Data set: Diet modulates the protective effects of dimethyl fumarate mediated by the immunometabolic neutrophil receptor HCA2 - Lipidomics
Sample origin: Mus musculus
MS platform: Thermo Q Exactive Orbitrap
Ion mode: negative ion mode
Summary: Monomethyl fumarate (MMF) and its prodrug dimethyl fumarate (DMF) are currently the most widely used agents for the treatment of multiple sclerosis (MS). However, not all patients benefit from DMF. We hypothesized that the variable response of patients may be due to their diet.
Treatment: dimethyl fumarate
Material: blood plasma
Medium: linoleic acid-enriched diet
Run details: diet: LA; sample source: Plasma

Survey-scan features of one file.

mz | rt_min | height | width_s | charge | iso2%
788.524 | 23.96 | 9.5e4 | 8 | - | -
666.369 | 23.96 | 9.0e4 | 8 | - | -
706.428 | 23.96 | 7.4e4 | 8 | 1 | -
694.401 | 23.96 | 7.1e4 | 9 | 1 | 76
816.555 | 23.96 | 7.0e4 | 6 | - | -
1136.926 | 23.96 | 6.4e4 | 134 | - | -
650.364 | 23.96 | 6.4e4 | 6 | - | -
668.366 | 23.96 | 6.4e4 | 8 | - | -
844.586 | 23.96 | 5.9e4 | 6 | - | -
638.338 | 23.96 | 5.8e4 | 6 | - | -
1221.019 | 23.96 | 5.8e4 | 124 | - | -
1154.931 | 23.96 | 5.8e4 | 15 | 1 | -
1192.990 | 23.96 | 5.6e4 | 133 | 1 | -
1277.083 | 23.96 | 4.8e4 | 134 | - | -
1108.894 | 23.96 | 4.5e4 | 40 | 1 | -
1183.966 | 23.96 | 4.4e4 | 44 | - | -
672.413 | 23.96 | 4.3e4 | 9 | - | -
1127.898 | 23.96 | 4.2e4 | 15 | - | -
1211.997 | 23.96 | 3.7e4 | 71 | 1 | 60
966.740 | 23.96 | 3.7e4 | 14 | - | -
1164.959 | 23.99 | 6.3e4 | 79 | 1 | -
799.872 | 24.11 | 3.7e4 | 151 | - | -
962.834 | 24.21 | 3.7e4 | 94 | - | -
1126.897 | 24.42 | 4.4e4 | 111 | - | -
1249.050 | 24.61 | 5.1e4 | 178 | - | -
1210.993 | 24.64 | 3.9e4 | 51 | - | -
872.618 | 24.66 | 4.3e4 | 38 | - | -
1137.929 | 24.68 | 5.0e4 | 202 | - | -
1065.815 | 24.74 | 4.4e4 | 290 | - | -
1222.022 | 25.06 | 4.9e4 | 169 | - | -
1079.829 | 25.43 | 3.8e4 | 78 | - | -
566.901 | 25.63 | 4.3e4 | 75 | - | -
649.369 | 25.72 | 7.3e4 | 35 | - | -
638.337 | 25.72 | 5.6e4 | 37 | - | -
668.366 | 25.72 | 5.5e4 | 25 | 1 | -
722.431 | 25.72 | 4.2e4 | 38 | - | -
694.400 | 25.75 | 5.9e4 | 86 | - | -
1272.762 | 25.77 | 3.9e4 | 234 | - | -
1081.803 | 25.86 | 5.0e4 | 76 | - | -
725.853 | 26.84 | 4.8e4 | 47 | - | -
